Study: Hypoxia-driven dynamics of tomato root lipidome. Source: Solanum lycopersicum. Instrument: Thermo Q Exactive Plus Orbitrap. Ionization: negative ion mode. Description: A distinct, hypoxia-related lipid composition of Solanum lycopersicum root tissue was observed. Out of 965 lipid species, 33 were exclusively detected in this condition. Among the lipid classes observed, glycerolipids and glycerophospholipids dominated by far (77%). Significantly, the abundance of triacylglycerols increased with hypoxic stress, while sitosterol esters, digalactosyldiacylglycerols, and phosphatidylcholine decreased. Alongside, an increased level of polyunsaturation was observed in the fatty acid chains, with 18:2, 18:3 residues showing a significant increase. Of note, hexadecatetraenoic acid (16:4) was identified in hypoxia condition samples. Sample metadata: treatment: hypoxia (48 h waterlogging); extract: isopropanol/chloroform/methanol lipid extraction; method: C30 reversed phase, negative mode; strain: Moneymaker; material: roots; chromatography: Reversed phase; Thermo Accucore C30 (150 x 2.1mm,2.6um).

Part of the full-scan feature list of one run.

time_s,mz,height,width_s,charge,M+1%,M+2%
189,163.8393,7.3e4,30,-,-,-
189,172.8294,6.1e4,21,-,-,-
189,314.7663,6.0e4,16,-,-,-
189,217.8652,5.8e4,16,-,-,-
189,173.8682,5.4e4,19,-,-,-
189,209.8334,5.2e4,10,-,-,-
191,191.9189,7.6e4,27,-,-,-
191,116.9314,6.3e4,37,-,-,-
193,115.9153,1.6e5,24,-,-,-
193,115.9608,1.2e5,30,-,-,-
194,381.2319,1.7e5,14,-,-,-
194,478.2943,1.2e5,30,-,-,-
194,158.9676,5.5e4,62,-,-,-
201,113.0231,1.6e5,40,-,-,-
201,566.3465,1.5e5,30,-,-,-
201,226.9782,1.5e5,58,-,-,-
201,497.2891,9.1e4,18,-,-,-
202,572.3844,1.8e5,30,-,-,-
202,609.2722,5.7e4,19,-,-,-
202,203.8832,5.6e4,38,-,-,-
205,197.8073,1.9e5,13,-,-,-
205,195.8103,1.6e5,10,-,-,-
205,199.8044,1.1e5,10,-,-,-
205,425.2582,1.0e5,19,-,-,-
205,170.8324,1.0e5,11,-,-,-
205,321.8143,8.8e4,11,-,-,-
205,257.2123,7.8e4,53,-,-,-
205,112.9802,7.2e4,35,-,-,-
205,215.8681,6.5e4,14,-,-,-
207,135.8937,2.0e5,62,-,-,-
209,484.3318,3.3e5,26,-,-,-
209,295.2281,1.6e5,29,-,-,-
210,473.2827,1.1e5,19,1,37,-
212,117.9178,5.5e5,11,-,-,-
212,196.8539,6.7e4,25,-,-,-
213,524.2995,1.1e5,18,1,34,-
213,219.1842,9.4e4,19,-,-,-
213,152.9775,6.4e4,27,-,-,-
213,219.1895,5.8e4,14,-,-,-
215,537.3281,6.6e4,14,-,-,-
215,469.2839,5.9e4,16,-,-,-
217,115.9154,1.4e5,42,-,-,-
217,156.8939,7.6e4,231,-,-,-
218,219.1862,1.5e5,16,-,-,-
218,219.2825,1.1e5,16,-,-,-
218,409.2365,8.4e4,49,1,28,-
220,113.0232,1.3e5,10,-,-,-
220,219.2795,1.2e5,19,-,-,-
220,207.8362,1.0e5,11,-,-,-
220,219.0668,6.0e4,16,-,-,-
223,158.8921,5.5e4,57,-,-,-
225,117.9178,5.4e5,17,-,-,-
225,100.9246,5.0e5,31,-,-,-
225,160.8917,8.6e4,107,-,-,-
225,371.8860,6.2e4,30,-,-,-
226,115.8795,1.1e5,9,-,-,-
226,112.9456,7.6e4,46,-,-,-
228,116.8869,5.7e4,17,-,-,-
229,115.9155,1.3e5,35,-,-,-
229,294.1795,1.2e5,91,-,-,-
229,197.8073,1.2e5,9,-,-,-
229,144.9163,9.6e4,81,-,-,-
229,188.1002,7.5e4,11,-,-,-
229,112.9978,6.7e4,12,-,-,-
229,172.0971,6.6e4,57,-,-,-
229,112.9803,6.4e4,28,-,-,-
235,130.9278,3.2e5,14,-,-,-
235,200.8510,2.0e5,212,-,-,-
235,557.3588,1.2e5,36,1,24,-
237,100.9246,4.3e5,13,-,-,-
237,244.8487,1.0e5,55,-,-,-
237,116.9236,8.7e4,30,-,-,-
241,144.8665,8.5e4,24,-,-,-
243,158.9673,5.7e4,7,-,-,-
245,115.9595,1.3e5,62,-,-,-
245,158.9678,7.4e4,14,-,-,-
246,115.9153,1.4e5,33,-,-,-
246,339.2331,1.3e5,14,1,23,-
246,112.9801,7.5e4,6,-,-,-
250,116.9237,8.3e4,23,-,-,-
250,537.1197,5.7e4,10,-,-,-
253,115.9151,1.4e5,35,-,-,-
254,144.9787,8.4e4,23,-,-,-
255,112.9800,8.7e4,10,-,-,-
257,536.1178,1.1e5,22,-,-,-
257,112.9451,9.3e4,40,-,-,-
257,158.9677,8.8e4,28,-,-,-
258,112.9803,1.0e5,27,-,-,-
258,158.9088,6.7e4,24,-,-,-
258,204.9399,6.6e4,31,-,-,-
258,420.1460,5.4e4,19,-,-,-
260,277.2176,1.8e5,13,1,19,-
260,112.9810,1.0e5,8,-,-,-
260,406.1457,8.7e4,22,1,35,-
260,158.9813,7.5e4,43,-,-,-
260,323.2231,7.3e4,8,-,-,-
261,158.9804,6.9e4,28,-,-,-
261,112.9464,6.3e4,16,-,-,-
261,159.0392,6.1e4,24,-,-,-
262,113.0231,1.7e5,15,-,-,-
